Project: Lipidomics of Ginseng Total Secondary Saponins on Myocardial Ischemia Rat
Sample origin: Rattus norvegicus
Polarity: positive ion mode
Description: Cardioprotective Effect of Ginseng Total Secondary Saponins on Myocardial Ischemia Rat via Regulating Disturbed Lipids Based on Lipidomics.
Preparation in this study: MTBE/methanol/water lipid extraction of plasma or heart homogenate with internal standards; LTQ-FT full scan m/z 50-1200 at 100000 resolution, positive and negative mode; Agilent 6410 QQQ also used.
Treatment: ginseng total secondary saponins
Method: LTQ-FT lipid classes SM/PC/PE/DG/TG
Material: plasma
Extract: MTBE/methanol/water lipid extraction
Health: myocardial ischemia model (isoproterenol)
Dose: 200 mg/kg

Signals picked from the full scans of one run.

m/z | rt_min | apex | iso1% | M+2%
409.187 | 1.11 | 2.9e4 | 19 | -
520.334 | 2.58 | 1.8e4 | - | -
608.386 | 2.91 | 1.7e4 | - | -
696.538 | 3.27 | 1.0e5 | 37 | 7
701.493 | 3.27 | 6.2e4 | 34 | 8
679.511 | 3.27 | 6.0e4 | 33 | 8
724.570 | 3.27 | 1.7e4 | 37 | -
792.596 | 3.38 | 2.2e4 | 48 | -
814.577 | 3.39 | 4.2e4 | 43 | 10
809.622 | 3.39 | 3.9e4 | 48 | -
453.344 | 3.46 | 2.5e4 | 51 | -
415.169 | 3.92 | 2.0e4 | 21 | -
412.246 | 4.33 | 3.3e4 | 20 | -
435.167 | 4.71 | 4.3e4 | 16 | 37
701.493 | 4.79 | 5.0e4 | 38 | 7
814.577 | 4.79 | 3.3e4 | 51 | 11
412.246 | 4.81 | 4.4e5 | 18 | 1
434.228 | 4.81 | 3.0e4 | - | -
483.343 | 4.88 | 7.1e4 | 25 | -
412.246 | 4.96 | 2.0e6 | 17 | 1
434.228 | 4.96 | 1.4e5 | 22 | -
814.578 | 5.00 | 3.1e4 | 46 | 10
512.335 | 5.21 | 1.9e4 | 22 | -
426.321 | 5.32 | 5.8e5 | 25 | -
431.277 | 5.32 | 3.2e4 | - | -
590.237 | 5.53 | 2.0e5 | 36 | 6
783.427 | 5.94 | 4.2e4 | 34 | 52
543.261 | 5.94 | 3.3e4 | 25 | 36
432.238 | 5.98 | 4.3e4 | 23 | -
483.249 | 5.98 | 2.4e4 | 29 | -
594.160 | 6.36 | 1.1e5 | 32 | 4
701.493 | 6.36 | 4.3e4 | - | -
814.577 | 6.41 | 2.3e4 | 41 | -
479.262 | 6.86 | 2.1e5 | 23 | 2
474.306 | 6.86 | 2.0e5 | 26 | -
502.338 | 6.86 | 5.3e4 | 25 | -
495.236 | 6.86 | 2.2e4 | 26 | -
525.317 | 6.88 | 3.7e4 | 35 | -
468.309 | 6.94 | 7.8e4 | 26 | -
542.324 | 7.06 | 5.8e4 | 28 | -
518.324 | 7.14 | 5.5e4 | 31 | -
478.322 | 7.21 | 5.1e4 | 40 | -
701.493 | 7.23 | 5.8e4 | 41 | 10
494.324 | 7.26 | 2.9e5 | 28 | 2
814.577 | 7.26 | 4.4e4 | 43 | -
516.306 | 7.26 | 1.8e4 | - | -
638.330 | 7.27 | 2.0e4 | - | -
679.511 | 7.35 | 2.2e4 | - | -
496.340 | 7.39 | 1.8e4 | - | -
520.340 | 7.42 | 1.7e6 | 27 | 3
542.322 | 7.42 | 7.3e4 | - | -
574.338 | 7.43 | 6.3e4 | - | -
579.293 | 7.43 | 5.4e4 | - | -
1039.673 | 7.43 | 3.5e4 | - | -
544.323 | 7.43 | 2.1e4 | - | -
544.340 | 7.48 | 1.7e6 | 29 | 4
482.324 | 7.48 | 2.7e5 | 23 | -
566.322 | 7.48 | 6.5e4 | - | -
479.410 | 7.48 | 3.9e4 | - | -
696.538 | 7.49 | 4.2e4 | 43 | -
478.293 | 7.52 | 1.8e4 | - | -
590.322 | 7.54 | 5.4e4 | - | -
568.340 | 7.55 | 1.1e6 | 32 | 6
542.322 | 7.60 | 1.9e5 | 32 | 31
520.340 | 7.61 | 9.7e6 | 25 | 3
545.343 | 7.61 | 1.8e6 | - | -
1039.673 | 7.61 | 7.3e5 | 46 | -
1063.673 | 7.61 | 6.6e5 | 55 | -
521.335 | 7.61 | 1.4e5 | - | -
544.354 | 7.61 | 5.8e4 | - | -
809.622 | 7.61 | 5.7e4 | - | -
544.362 | 7.61 | 5.0e4 | - | -
521.309 | 7.63 | 4.4e4 | - | -
1087.674 | 7.64 | 2.1e5 | 73 | -
544.340 | 7.66 | 6.4e6 | - | -
546.346 | 7.66 | 2.4e5 | - | -
520.332 | 7.66 | 1.0e5 | - | -
520.396 | 7.66 | 3.5e4 | - | -
566.322 | 7.67 | 8.6e4 | - | -
502.314 | 7.72 | 1.9e5 | - | -
502.293 | 7.73 | 6.0e4 | - | -
485.288 | 7.73 | 2.9e4 | - | -
508.340 | 7.76 | 3.0e5 | 27 | -
1015.672 | 7.78 | 4.7e4 | 72 | -
496.314 | 7.78 | 2.4e4 | - | -
991.673 | 7.79 | 2.8e5 | 58 | 16
496.340 | 7.81 | 5.8e6 | 23 | 3
518.322 | 7.81 | 1.8e5 | 29 | -
477.394 | 7.82 | 6.0e4 | - | -
570.355 | 7.84 | 1.3e5 | 28 | -
502.314 | 7.90 | 1.7e6 | 21 | 2
485.288 | 7.90 | 4.3e5 | 23 | -
986.594 | 7.90 | 2.0e5 | 48 | -
507.270 | 7.90 | 1.2e5 | - | -
454.293 | 7.90 | 6.7e4 | - | -
696.538 | 7.90 | 4.9e4 | - | -
701.494 | 7.90 | 1.8e4 | - | -
810.626 | 7.91 | 1.7e4 | - | -
980.620 | 7.96 | 3.0e5 | 50 | 12
496.327 | 7.97 | 2.0e5 | - | -
